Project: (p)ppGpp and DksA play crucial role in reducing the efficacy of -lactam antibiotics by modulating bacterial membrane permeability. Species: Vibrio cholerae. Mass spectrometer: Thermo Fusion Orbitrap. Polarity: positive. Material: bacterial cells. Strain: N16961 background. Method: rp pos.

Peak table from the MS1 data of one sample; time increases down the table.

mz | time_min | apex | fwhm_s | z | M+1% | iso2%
138.989 | 12.01 | 1.3e4 | 34 | - | - | -
246.944 | 12.01 | 9.3e3 | 27 | - | - | -
175.985 | 12.01 | 8.9e3 | 59 | - | - | -
217.038 | 12.01 | 8.4e3 | 23 | - | - | -
236.915 | 12.01 | 8.3e3 | 21 | - | - | -
131.002 | 12.01 | 8.3e3 | 39 | - | - | -
207.063 | 12.01 | 6.1e3 | 20 | - | - | -
212.053 | 12.01 | 5.8e3 | 32 | - | - | -
301.141 | 12.04 | 4.2e4 | 89 | 1 | 21 | -
172.979 | 12.04 | 3.9e4 | 27 | - | - | -
88.991 | 12.04 | 3.3e4 | 37 | - | - | -
174.976 | 12.04 | 2.4e4 | 32 | - | - | -
153.007 | 12.04 | 1.7e4 | 41 | - | - | -
345.195 | 12.04 | 1.3e4 | 32 | - | - | -
301.133 | 12.04 | 1.1e4 | 34 | - | - | -
482.324 | 12.04 | 1.0e4 | 12 | - | - | -
271.033 | 12.04 | 9.8e3 | 23 | - | - | -
253.216 | 12.04 | 8.3e3 | 21 | - | - | -
220.935 | 12.04 | 8.2e3 | 14 | - | - | -
152.947 | 12.04 | 6.3e3 | 28 | - | - | -
142.949 | 12.07 | 4.1e4 | 32 | 1 | 18 | 70
134.035 | 12.07 | 3.6e4 | 74 | - | - | -
70.981 | 12.07 | 2.5e4 | 34 | - | - | -
359.211 | 12.07 | 2.4e4 | 36 | - | - | -
376.260 | 12.07 | 1.8e4 | 41 | - | - | -
113.019 | 12.07 | 1.8e4 | 43 | - | - | -
144.981 | 12.07 | 1.8e4 | 35 | - | - | -
150.015 | 12.07 | 1.7e4 | 39 | - | - | -
167.023 | 12.07 | 1.6e4 | 39 | - | - | -
71.952 | 12.07 | 1.6e4 | 34 | - | - | -
136.000 | 12.07 | 1.4e4 | 32 | - | - | -
452.277 | 12.07 | 1.3e4 | 34 | - | - | -
437.194 | 12.07 | 1.1e4 | 30 | - | - | -
131.961 | 12.07 | 1.0e4 | 34 | - | - | -
393.286 | 12.07 | 9.7e3 | 28 | - | - | -
81.017 | 12.07 | 8.4e3 | 48 | - | - | -
302.305 | 12.07 | 7.1e3 | 12 | - | - | -
274.274 | 12.07 | 6.3e3 | 16 | - | - | -
90.977 | 12.07 | 6.1e3 | 39 | - | - | -
441.298 | 12.10 | 4.0e4 | 83 | 1 | 30 | -
158.012 | 12.10 | 1.7e4 | 34 | - | - | -
277.096 | 12.10 | 1.5e4 | 34 | - | - | -
219.028 | 12.10 | 1.3e4 | 35 | - | - | -
162.959 | 12.10 | 1.3e4 | 37 | - | - | -
256.160 | 12.10 | 1.2e4 | 58 | - | - | -
107.967 | 12.10 | 1.0e4 | 69 | - | - | -
181.002 | 12.10 | 9.6e3 | 37 | - | - | -
642.744 | 12.10 | 9.3e3 | 16 | - | - | -
252.961 | 12.10 | 9.2e3 | 20 | - | - | -
197.018 | 12.10 | 8.2e3 | 12 | - | - | -
224.966 | 12.10 | 8.1e3 | 23 | - | - | -
137.030 | 12.10 | 8.0e3 | 59 | - | - | -
173.078 | 12.10 | 7.7e3 | 87 | - | - | -
241.205 | 12.10 | 7.0e3 | 12 | - | - | -
203.059 | 12.10 | 6.8e3 | 39 | - | - | -
123.003 | 12.13 | 3.1e4 | 43 | - | - | -
284.228 | 12.13 | 3.1e4 | 71 | - | - | -
140.032 | 12.13 | 1.5e4 | 50 | - | - | -
154.956 | 12.13 | 7.0e3 | 108 | - | - | -
223.097 | 12.13 | 4.7e3 | 27 | - | - | -
184.058 | 12.16 | 4.3e4 | 39 | - | - | -
256.079 | 12.16 | 1.4e4 | 37 | - | - | -
141.091 | 12.16 | 1.1e4 | 32 | - | - | -
325.178 | 12.16 | 9.0e3 | 43 | - | - | -
255.136 | 12.16 | 7.3e3 | 51 | - | - | -
239.089 | 12.16 | 5.8e3 | 21 | - | - | -
85.963 | 12.16 | 5.7e3 | 14 | - | - | -
206.067 | 12.16 | 4.9e3 | 98 | - | - | -
255.172 | 12.19 | 2.6e4 | 51 | - | - | -
302.172 | 12.19 | 2.2e4 | 46 | - | - | -
313.214 | 12.19 | 2.0e4 | 35 | - | - | -
240.165 | 12.19 | 1.9e4 | 78 | - | - | -
225.182 | 12.19 | 1.5e4 | 21 | - | - | -
80.948 | 12.19 | 1.1e4 | 66 | - | - | -
325.135 | 12.19 | 7.9e3 | 21 | - | - | -
171.102 | 12.19 | 7.2e3 | 30 | - | - | -
102.009 | 12.19 | 7.1e3 | 35 | - | - | -
213.148 | 12.19 | 5.8e3 | 11 | - | - | -
179.104 | 12.19 | 5.4e3 | 48 | - | - | -
173.961 | 12.19 | 5.2e3 | 18 | - | - | -
299.198 | 12.22 | 1.5e4 | 37 | - | - | -
311.256 | 12.22 | 6.1e3 | 34 | - | - | -
317.115 | 12.22 | 6.1e3 | 21 | - | - | -
136.990 | 12.25 | 2.6e4 | 80 | - | - | -
205.012 | 12.25 | 1.7e4 | 48 | - | - | -
237.146 | 12.25 | 6.1e3 | 30 | - | - | -
156.033 | 12.25 | 5.2e3 | 23 | - | - | -
181.050 | 12.25 | 4.9e3 | 39 | - | - | -
157.978 | 12.25 | 4.8e3 | 21 | - | - | -
270.918 | 12.25 | 4.7e3 | 11 | - | - | -
151.006 | 12.25 | 3.6e3 | 14 | - | - | -
157.084 | 12.28 | 3.1e4 | 64 | - | - | -
159.982 | 12.28 | 1.3e4 | 41 | - | - | -
213.001 | 12.28 | 1.1e4 | 53 | - | - | -
185.081 | 12.28 | 6.8e3 | 25 | - | - | -
139.055 | 12.31 | 1.4e4 | 39 | - | - | -
241.205 | 12.31 | 8.7e3 | 27 | - | - | -
225.147 | 12.31 | 5.2e3 | 41 | - | - | -
207.136 | 12.31 | 5.2e3 | 60 | - | - | -
235.190 | 12.34 | 5.8e3 | 18 | - | - | -
118.094 | 12.34 | 4.5e3 | 12 | - | - | -
138.055 | 12.34 | 4.5e3 | 11 | - | - | -
175.988 | 12.37 | 7.8e3 | 34 | - | - | -
192.008 | 12.37 | 7.1e3 | 41 | - | - | -
88.969 | 12.37 | 4.4e3 | 20 | - | - | -
477.146 | 12.40 | 2.9e4 | 92 | - | - | -
234.946 | 12.40 | 7.9e3 | 37 | - | - | -
136.105 | 12.40 | 5.7e3 | 73 | - | - | -
257.211 | 12.40 | 5.7e3 | 82 | - | - | -
158.003 | 12.40 | 5.2e3 | 14 | - | - | -
307.186 | 12.40 | 4.9e3 | 39 | - | - | -
129.054 | 12.40 | 4.5e3 | 20 | - | - | -
150.006 | 12.43 | 1.4e4 | 50 | - | - | -
285.242 | 12.43 | 1.2e4 | 100 | - | - | -
251.201 | 12.43 | 5.9e3 | 37 | - | - | -
133.959 | 12.43 | 5.2e3 | 78 | - | - | -
521.136 | 12.43 | 4.8e3 | 23 | - | - | -
229.143 | 12.43 | 3.6e3 | 21 | - | - | -
148.976 | 12.46 | 3.4e4 | 11 | - | - | -
135.023 | 12.46 | 2.9e4 | 57 | - | - | -
149.997 | 12.46 | 1.7e4 | 80 | - | - | -
267.232 | 12.46 | 6.1e3 | 51 | - | - | -
295.009 | 12.46 | 5.4e3 | 21 | - | - | -
115.087 | 12.46 | 4.1e3 | 18 | - | - | -
95.060 | 12.46 | 3.7e3 | 16 | - | - | -
107.028 | 12.49 | 7.1e3 | 75 | - | - | -
469.099 | 12.49 | 5.9e3 | 53 | - | - | -
249.185 | 12.49 | 5.8e3 | 12 | - | - | -
151.075 | 12.49 | 4.6e3 | 27 | - | - | -
158.126 | 12.49 | 4.3e3 | 16 | - | - | -
168.016 | 12.52 | 4.0e3 | 23 | - | - | -
151.148 | 12.55 | 4.9e3 | 16 | - | - | -
352.282 | 12.55 | 4.0e3 | 16 | - | - | -
105.003 | 12.55 | 3.8e3 | 35 | - | - | -
217.032 | 12.58 | 1.1e4 | 39 | - | - | -
159.065 | 12.58 | 5.2e3 | 30 | - | - | -
172.141 | 12.58 | 4.9e3 | 18 | - | - | -
151.006 | 12.58 | 4.8e3 | 18 | - | - | -
251.237 | 12.58 | 4.8e3 | 16 | - | - | -
217.144 | 12.58 | 3.7e3 | 18 | - | - | -
196.003 | 12.61 | 1.2e4 | 82 | - | - | -
478.146 | 12.61 | 8.5e3 | 76 | - | - | -
305.190 | 12.61 | 6.4e3 | 32 | - | - | -
197.117 | 12.61 | 5.5e3 | 48 | - | - | -
241.205 | 12.64 | 7.9e3 | 30 | - | - | -
242.220 | 12.64 | 5.7e3 | 12 | - | - | -
129.054 | 12.64 | 4.9e3 | 23 | - | - | -
185.080 | 12.64 | 4.7e3 | 7 | - | - | -
274.939 | 12.64 | 4.3e3 | 35 | - | - | -
284.929 | 12.66 | 7.1e3 | 53 | - | - | -
231.011 | 12.66 | 6.9e3 | 37 | - | - | -
104.071 | 12.66 | 5.5e3 | 43 | - | - | -
201.112 | 12.66 | 4.7e3 | 20 | - | - | -
165.091 | 12.69 | 1.2e4 | 27 | - | - | -
207.159 | 12.69 | 6.1e3 | 108 | - | - | -
181.084 | 12.69 | 4.5e3 | 20 | - | - | -
207.211 | 12.69 | 4.2e3 | 18 | - | - | -
479.143 | 12.75 | 6.6e3 | 87 | - | - | -
235.190 | 12.75 | 5.5e3 | 9 | - | - | -
143.082 | 12.75 | 5.0e3 | 35 | - | - | -
225.148 | 12.75 | 4.9e3 | 28 | - | - | -
247.112 | 12.75 | 3.9e3 | 16 | - | - | -
88.039 | 12.75 | 3.8e3 | 19 | - | - | -
174.076 | 12.75 | 3.8e3 | 16 | - | - | -
118.094 | 12.75 | 3.7e3 | 19 | - | - | -
194.147 | 12.78 | 5.5e3 | 25 | - | - | -
151.007 | 12.78 | 5.2e3 | 16 | - | - | -
133.962 | 12.78 | 4.3e3 | 12 | - | - | -
117.971 | 12.78 | 3.4e3 | 25 | - | - | -
168.008 | 12.81 | 9.9e3 | 92 | - | - | -
151.075 | 12.81 | 6.6e3 | 30 | - | - | -
151.975 | 12.81 | 5.7e3 | 55 | - | - | -
178.036 | 12.81 | 3.7e3 | 16 | - | - | -
173.081 | 12.84 | 6.3e3 | 64 | - | - | -
251.201 | 12.84 | 5.5e3 | 23 | - | - | -
215.201 | 12.84 | 4.1e3 | 18 | - | - | -
177.127 | 12.84 | 3.8e3 | 28 | - | - | -
183.102 | 12.87 | 9.9e3 | 73 | - | - | -
262.983 | 12.87 | 5.6e3 | 53 | - | - | -
158.081 | 12.87 | 5.4e3 | 82 | - | - | -
164.136 | 12.87 | 4.8e3 | 35 | - | - | -
112.076 | 12.87 | 4.5e3 | 39 | - | - | -
158.003 | 12.90 | 4.1e3 | 29 | - | - | -
255.196 | 12.93 | 6.6e3 | 92 | - | - | -
278.183 | 12.93 | 5.4e3 | 9 | - | - | -
142.086 | 12.93 | 4.9e3 | 46 | - | - | -
218.183 | 12.93 | 4.2e3 | 27 | - | - | -
115.038 | 12.96 | 5.6e3 | 30 | - | - | -
111.055 | 12.96 | 4.0e3 | 16 | - | - | -
175.111 | 12.96 | 3.7e3 | 11 | - | - | -
88.953 | 12.99 | 4.8e3 | 14 | - | - | -
138.055 | 12.99 | 4.2e3 | 27 | - | - | -
201.112 | 12.99 | 4.1e3 | 18 | - | - | -
225.148 | 12.99 | 4.0e3 | 12 | - | - | -
428.382 | 13.02 | 5.7e3 | 18 | - | - | -
280.097 | 13.02 | 5.0e3 | 34 | - | - | -
165.139 | 13.02 | 4.8e3 | 12 | - | - | -
235.190 | 13.02 | 4.6e3 | 18 | - | - | -
148.976 | 13.05 | 3.4e4 | 12 | - | - | -
110.105 | 13.05 | 5.3e3 | 27 | - | - | -
285.206 | 13.05 | 4.3e3 | 19 | - | - | -
145.086 | 13.08 | 5.5e3 | 43 | - | - | -
83.049 | 13.08 | 4.2e3 | 7 | - | - | -
179.106 | 13.08 | 4.2e3 | 16 | - | - | -
153.053 | 13.08 | 3.9e3 | 23 | - | - | -
103.006 | 13.08 | 3.7e3 | 9 | - | - | -
229.143 | 13.08 | 3.5e3 | 18 | - | - | -
242.220 | 13.11 | 6.5e3 | 41 | - | - | -
145.035 | 13.11 | 4.1e3 | 25 | - | - | -
236.209 | 13.11 | 3.7e3 | 25 | - | - | -
165.091 | 13.14 | 1.8e4 | 25 | - | - | -
141.066 | 13.14 | 5.2e3 | 53 | - | - | -
175.036 | 13.17 | 5.5e3 | 14 | - | - | -
110.060 | 13.20 | 3.3e3 | 14 | - | - | -
165.091 | 13.26 | 2.0e4 | 13 | - | - | -
270.251 | 13.26 | 6.2e3 | 52 | - | - | -
115.039 | 13.26 | 6.0e3 | 20 | - | - | -
464.131 | 13.26 | 4.4e3 | 14 | - | - | -
241.205 | 13.29 | 6.4e3 | 21 | - | - | -
115.087 | 13.29 | 4.7e3 | 32 | - | - | -
179.106 | 13.29 | 4.5e3 | 13 | - | - | -
129.054 | 13.32 | 8.2e3 | 16 | - | - | -
223.096 | 13.32 | 5.0e3 | 66 | - | - | -
203.143 | 13.32 | 4.8e3 | 66 | - | - | -
133.966 | 13.32 | 4.3e3 | 32 | - | - | -
197.117 | 13.35 | 5.6e3 | 20 | - | - | -
165.139 | 13.35 | 4.6e3 | 11 | - | - | -
88.039 | 13.35 | 4.3e3 | 27 | - | - | -
259.191 | 13.35 | 4.0e3 | 27 | - | - | -
181.086 | 13.35 | 4.0e3 | 7 | - | - | -
141.055 | 13.38 | 4.4e3 | 45 | - | - | -
251.201 | 13.41 | 5.3e3 | 34 | - | - | -
189.112 | 13.41 | 4.0e3 | 23 | - | - | -
115.039 | 13.44 | 6.8e3 | 18 | - | - | -
225.148 | 13.44 | 5.2e3 | 12 | - | - | -
166.986 | 13.44 | 4.9e3 | 20 | - | - | -
131.107 | 13.44 | 4.4e3 | 22 | - | - | -
131.961 | 13.44 | 4.3e3 | 27 | - | - | -
133.960 | 13.44 | 3.9e3 | 27 | - | - | -
199.096 | 13.44 | 3.7e3 | 14 | - | - | -
175.112 | 13.44 | 3.6e3 | 13 | - | - | -
183.102 | 13.47 | 1.0e4 | 37 | - | - | -
293.288 | 13.47 | 3.9e3 | 16 | - | - | -
221.084 | 13.50 | 4.0e3 | 11 | - | - | -
148.976 | 13.53 | 3.8e4 | 27 | - | - | -
141.091 | 13.53 | 1.7e4 | 98 | - | - | -
131.002 | 13.53 | 5.0e3 | 50 | - | - | -
70.065 | 13.53 | 4.7e3 | 12 | - | - | -
134.959 | 13.53 | 3.6e3 | 29 | - | - | -
165.091 | 13.56 | 2.4e4 | 16 | - | - | -
201.185 | 13.56 | 4.6e3 | 27 | - | - | -
111.055 | 13.56 | 4.4e3 | 16 | - | - | -
245.949 | 13.56 | 3.6e3 | 14 | - | - | -
181.085 | 13.58 | 4.2e3 | 43 | - | - | -
131.951 | 13.61 | 7.1e3 | 91 | - | - | -
279.272 | 13.61 | 4.7e3 | 14 | - | - | -
113.023 | 13.61 | 4.6e3 | 34 | - | - | -
369.352 | 13.61 | 4.0e3 | 12 | - | - | -
122.930 | 13.61 | 4.0e3 | 12 | - | - | -
163.075 | 13.61 | 3.9e3 | 14 | - | - | -
217.159 | 13.61 | 3.8e3 | 37 | - | - | -
216.996 | 13.61 | 3.7e3 | 16 | - | - | -
115.039 | 13.67 | 7.1e3 | 9 | - | - | -
213.001 | 13.67 | 3.8e3 | 12 | - | - | -
95.061 | 13.67 | 3.7e3 | 16 | - | - | -
144.102 | 13.67 | 3.4e3 | 14 | - | - | -
201.112 | 13.70 | 4.7e3 | 30 | - | - | -
115.087 | 13.73 | 5.3e3 | 19 | - | - | -
136.105 | 13.73 | 4.7e3 | 25 | - | - | -
234.946 | 13.73 | 3.4e3 | 18 | - | - | -
151.075 | 13.85 | 9.8e3 | 48 | - | - | -
162.991 | 13.91 | 3.0e4 | 14 | - | - | -
